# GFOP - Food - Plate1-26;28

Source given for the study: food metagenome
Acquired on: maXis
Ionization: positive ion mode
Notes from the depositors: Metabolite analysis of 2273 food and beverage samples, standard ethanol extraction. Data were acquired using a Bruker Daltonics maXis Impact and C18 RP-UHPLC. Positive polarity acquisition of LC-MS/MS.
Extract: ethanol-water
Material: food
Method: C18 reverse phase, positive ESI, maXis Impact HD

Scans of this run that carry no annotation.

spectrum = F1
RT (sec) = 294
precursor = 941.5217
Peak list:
mass:941.5199, intensity:100
mass:292.1241, intensity:75
mass:421.1649, intensity:65
mass:136.0727, intensity:43
mass:441.2991, intensity:32
mass:181.0948, intensity:27
mass:730.9401, intensity:20
mass:730.3654, intensity:18
mass:731.4443, intensity:17
mass:617.2836, intensity:14
mass:169.1310, intensity:14
mass:826.4410, intensity:14
mass:258.1045, intensity:14
mass:197.1246, intensity:14
END

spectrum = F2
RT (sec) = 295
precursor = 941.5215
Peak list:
mass:292.1245, intensity:100
mass:941.5220, intensity:92
mass:421.1653, intensity:71
mass:136.0734, intensity:61
mass:181.0943, intensity:37
mass:441.2996, intensity:34
mass:730.9415, intensity:22
mass:731.4410, intensity:20
mass:730.3669, intensity:20
mass:169.1309, intensity:20
mass:231.1664, intensity:20
mass:275.0977, intensity:19
mass:422.1690, intensity:19
mass:617.2837, intensity:17
END

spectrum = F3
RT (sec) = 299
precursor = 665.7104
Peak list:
mass:622.0187, intensity:100
mass:136.0722, intensity:19
mass:623.0188, intensity:17
mass:249.1557, intensity:15
mass:405.2052, intensity:11
mass:231.1684, intensity:11
mass:86.0952, intensity:8
mass:277.1475, intensity:8
mass:534.2474, intensity:8
mass:169.1281, intensity:7
mass:258.1041, intensity:7
mass:292.1248, intensity:6
mass:211.1415, intensity:6
mass:181.0893, intensity:5
END

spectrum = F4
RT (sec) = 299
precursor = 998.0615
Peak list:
mass:998.0604, intensity:100
mass:405.2085, intensity:57
mass:534.2462, intensity:52
mass:258.1032, intensity:34
mass:249.1556, intensity:25
mass:441.3003, intensity:25
mass:730.3625, intensity:18
mass:843.4458, intensity:18
mass:277.1511, intensity:18
mass:730.9445, intensity:16
mass:101.0686, intensity:16
mass:292.1245, intensity:16
mass:231.1674, intensity:15
mass:421.1682, intensity:14
END

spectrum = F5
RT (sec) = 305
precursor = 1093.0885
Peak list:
mass:300.1861, intensity:100
mass:340.1549, intensity:75
mass:229.1503, intensity:44
mass:201.1195, intensity:42
mass:566.3178, intensity:39
mass:970.5056, intensity:39
mass:453.2386, intensity:34
mass:970.0038, intensity:33
mass:463.2486, intensity:30
mass:864.4491, intensity:29
mass:1075.5695, intensity:28
mass:681.3726, intensity:23
mass:116.0688, intensity:20
mass:226.1144, intensity:19
END

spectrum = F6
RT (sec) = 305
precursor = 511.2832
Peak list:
mass:120.0785, intensity:100
mass:267.1426, intensity:40
mass:219.1472, intensity:27
mass:295.1403, intensity:17
mass:217.1515, intensity:10
mass:265.1491, intensity:10
mass:247.1370, intensity:10
mass:268.1450, intensity:8
mass:121.0822, intensity:8
mass:72.0791, intensity:8
mass:213.1214, intensity:6
mass:296.1436, intensity:4
END

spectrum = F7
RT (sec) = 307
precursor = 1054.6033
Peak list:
mass:1054.6024, intensity:100
mass:647.3300, intensity:81
mass:292.1248, intensity:48
mass:227.1718, intensity:45
mass:421.1651, intensity:44
mass:441.3000, intensity:40
mass:518.2893, intensity:32
mass:136.0731, intensity:32
mass:199.1770, intensity:27
mass:648.3322, intensity:26
mass:258.1044, intensity:22
mass:390.2334, intensity:21
mass:583.3127, intensity:19
mass:956.5339, intensity:19
END

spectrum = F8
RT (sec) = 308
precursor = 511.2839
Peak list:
mass:219.1454, intensity:100
mass:120.0790, intensity:97
mass:247.1399, intensity:54
mass:265.1512, intensity:22
mass:220.1480, intensity:17
mass:171.1468, intensity:15
mass:166.0840, intensity:15
mass:248.1417, intensity:9
mass:72.0812, intensity:9
mass:121.0818, intensity:8
mass:199.1400, intensity:7
mass:346.2065, intensity:5
END

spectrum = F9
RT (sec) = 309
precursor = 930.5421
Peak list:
mass:583.3147, intensity:100
mass:698.3751, intensity:92
mass:455.2587, intensity:45
mass:342.1760, intensity:40
mass:584.3196, intensity:39
mass:699.3766, intensity:36
mass:227.0995, intensity:33
mass:767.4534, intensity:32
mass:226.1148, intensity:25
mass:541.2881, intensity:19
mass:244.1250, intensity:18
mass:472.2841, intensity:17
mass:242.1469, intensity:15
mass:456.2603, intensity:13
END

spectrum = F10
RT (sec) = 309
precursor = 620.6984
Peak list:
mass:539.9981, intensity:100
mass:558.0071, intensity:32
mass:477.9850, intensity:32
mass:475.9868, intensity:18
mass:393.9648, intensity:17
mass:455.9781, intensity:16
mass:413.9696, intensity:13
mass:415.9631, intensity:12
mass:331.9471, intensity:10
mass:541.0009, intensity:9
mass:116.0687, intensity:9
mass:342.1747, intensity:9
mass:541.2888, intensity:8
mass:583.3163, intensity:8
END

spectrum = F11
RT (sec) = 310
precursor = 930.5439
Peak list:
mass:698.3737, intensity:100
mass:583.3126, intensity:93
mass:342.1770, intensity:50
mass:227.0986, intensity:37
mass:455.2589, intensity:37
mass:699.3770, intensity:34
mass:226.1145, intensity:34
mass:584.3158, intensity:32
mass:541.2918, intensity:31
mass:767.4555, intensity:31
mass:244.1255, intensity:30
mass:472.2891, intensity:20
mass:242.1454, intensity:19
mass:768.4576, intensity:17
END

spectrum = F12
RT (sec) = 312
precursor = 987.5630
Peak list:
mass:698.3762, intensity:100
mass:583.3136, intensity:83
mass:699.3796, intensity:42
mass:228.1301, intensity:30
mass:227.0992, intensity:29
mass:455.2567, intensity:26
mass:584.3179, intensity:26
mass:342.1754, intensity:25
mass:341.2141, intensity:21
mass:226.1157, intensity:18
mass:881.4955, intensity:18
mass:541.2881, intensity:16
mass:472.2841, intensity:16
mass:200.1366, intensity:14
END

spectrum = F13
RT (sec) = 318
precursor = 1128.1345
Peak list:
mass:1128.1366, intensity:100
mass:261.1558, intensity:75
mass:374.2392, intensity:59
mass:794.3954, intensity:57
mass:441.3002, intensity:38
mass:795.3982, intensity:23
mass:421.1642, intensity:23
mass:233.1615, intensity:22
mass:665.3579, intensity:21
mass:537.3027, intensity:20
mass:405.2086, intensity:17
mass:292.1234, intensity:16
mass:258.1040, intensity:16
mass:375.2412, intensity:15
END

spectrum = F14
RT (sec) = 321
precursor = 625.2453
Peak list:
mass:622.0190, intensity:100
mass:623.0215, intensity:25
mass:539.9972, intensity:12
mass:325.1021, intensity:9
mass:477.9820, intensity:5
mass:558.0059, intensity:5
mass:351.0807, intensity:4
END

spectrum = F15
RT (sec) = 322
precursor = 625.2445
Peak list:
mass:622.0193, intensity:100
mass:623.0228, intensity:23
mass:539.9977, intensity:12
mass:477.9829, intensity:5
mass:558.0099, intensity:4
END

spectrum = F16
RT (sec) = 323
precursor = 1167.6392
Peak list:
mass:300.1873, intensity:100
mass:840.4703, intensity:68
mass:340.1557, intensity:63
mass:840.9675, intensity:55
mass:541.2883, intensity:54
mass:841.4714, intensity:47
mass:201.1204, intensity:39
mass:296.1920, intensity:38
mass:463.2482, intensity:38
mass:471.3211, intensity:36
mass:1038.0956, intensity:33
mass:453.2388, intensity:32
mass:583.3157, intensity:32
mass:566.3192, intensity:32
END

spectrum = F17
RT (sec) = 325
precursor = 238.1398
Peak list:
mass:178.1198, intensity:100
mass:136.1094, intensity:29
mass:148.0727, intensity:20
mass:238.1388, intensity:15
mass:109.0634, intensity:12
mass:179.1241, intensity:10
mass:149.0813, intensity:4
mass:150.1226, intensity:4
END

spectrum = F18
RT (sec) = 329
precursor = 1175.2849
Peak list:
mass:698.3765, intensity:100
mass:583.3167, intensity:98
mass:455.2599, intensity:52
mass:226.1151, intensity:46
mass:699.3820, intensity:35
mass:340.1580, intensity:33
mass:875.4528, intensity:32
mass:227.0991, intensity:31
mass:584.3173, intensity:30
mass:1175.2812, intensity:26
mass:613.3262, intensity:26
mass:244.1246, intensity:25
mass:263.1350, intensity:24
mass:346.1711, intensity:23
END

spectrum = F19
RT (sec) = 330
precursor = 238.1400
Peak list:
mass:178.1202, intensity:100
mass:136.1102, intensity:34
mass:148.0737, intensity:18
mass:238.1394, intensity:12
mass:179.1236, intensity:10
mass:109.0631, intensity:9
mass:150.1256, intensity:7
mass:121.0869, intensity:6
mass:119.0835, intensity:6
mass:137.0963, intensity:4
END

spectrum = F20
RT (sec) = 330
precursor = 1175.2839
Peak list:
mass:698.3735, intensity:100
mass:583.3127, intensity:74
mass:227.0999, intensity:43
mass:699.3758, intensity:35
mass:226.1139, intensity:30
mass:584.3209, intensity:27
mass:455.2530, intensity:27
mass:342.1760, intensity:23
mass:875.4528, intensity:23
mass:340.1570, intensity:23
mass:245.1250, intensity:22
mass:613.3217, intensity:21
mass:541.2871, intensity:19
mass:601.3232, intensity:18
END

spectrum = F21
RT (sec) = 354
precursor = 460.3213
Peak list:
mass:280.2593, intensity:100
mass:281.2628, intensity:23
mass:262.2492, intensity:18
mass:250.2487, intensity:10
END

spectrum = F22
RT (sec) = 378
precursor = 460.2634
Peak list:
mass:119.0840, intensity:100
mass:135.0779, intensity:54
mass:120.0878, intensity:17
mass:415.2130, intensity:9
mass:107.0835, intensity:8
mass:147.0632, intensity:6
mass:136.0799, intensity:5
mass:133.0597, intensity:5
mass:129.0495, intensity:4
mass:111.0420, intensity:4
END

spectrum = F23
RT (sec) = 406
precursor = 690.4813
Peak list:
mass:690.4810, intensity:100
mass:354.2115, intensity:14
mass:175.1196, intensity:10
mass:355.2134, intensity:4
mass:197.1262, intensity:3
mass:417.3024, intensity:3
END

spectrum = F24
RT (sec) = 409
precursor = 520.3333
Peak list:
mass:184.0706, intensity:100
mass:520.3332, intensity:23
mass:104.1061, intensity:20
mass:124.9983, intensity:7
mass:185.0747, intensity:6
mass:502.3241, intensity:4
END

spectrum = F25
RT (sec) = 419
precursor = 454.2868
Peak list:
mass:313.2684, intensity:100
mass:282.2788, intensity:23
mass:314.2733, intensity:15
mass:155.0057, intensity:5
mass:173.0216, intensity:5
END

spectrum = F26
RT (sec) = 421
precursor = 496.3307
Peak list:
mass:184.0705, intensity:100
mass:496.3361, intensity:22
mass:104.1067, intensity:17
mass:124.9986, intensity:7
mass:185.0746, intensity:7
mass:478.3223, intensity:6
mass:313.2714, intensity:5
mass:86.0946, intensity:5
END

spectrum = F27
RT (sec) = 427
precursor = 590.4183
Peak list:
mass:133.0848, intensity:100
mass:89.0592, intensity:34
mass:177.1114, intensity:29
mass:247.2030, intensity:13
mass:273.2155, intensity:12
mass:335.2510, intensity:11
mass:209.1139, intensity:9
mass:147.0774, intensity:8
mass:134.0876, intensity:8
END

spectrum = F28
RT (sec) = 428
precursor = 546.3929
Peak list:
mass:133.0848, intensity:100
mass:89.0587, intensity:33
mass:177.1090, intensity:29
mass:147.0799, intensity:9
END

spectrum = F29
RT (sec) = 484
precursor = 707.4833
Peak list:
mass:707.4860, intensity:100
mass:291.2242, intensity:5
END

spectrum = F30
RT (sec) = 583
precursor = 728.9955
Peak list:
mass:728.9943, intensity:100
mass:447.2862, intensity:7
mass:389.2476, intensity:6
mass:621.4197, intensity:5
mass:157.1076, intensity:5
END
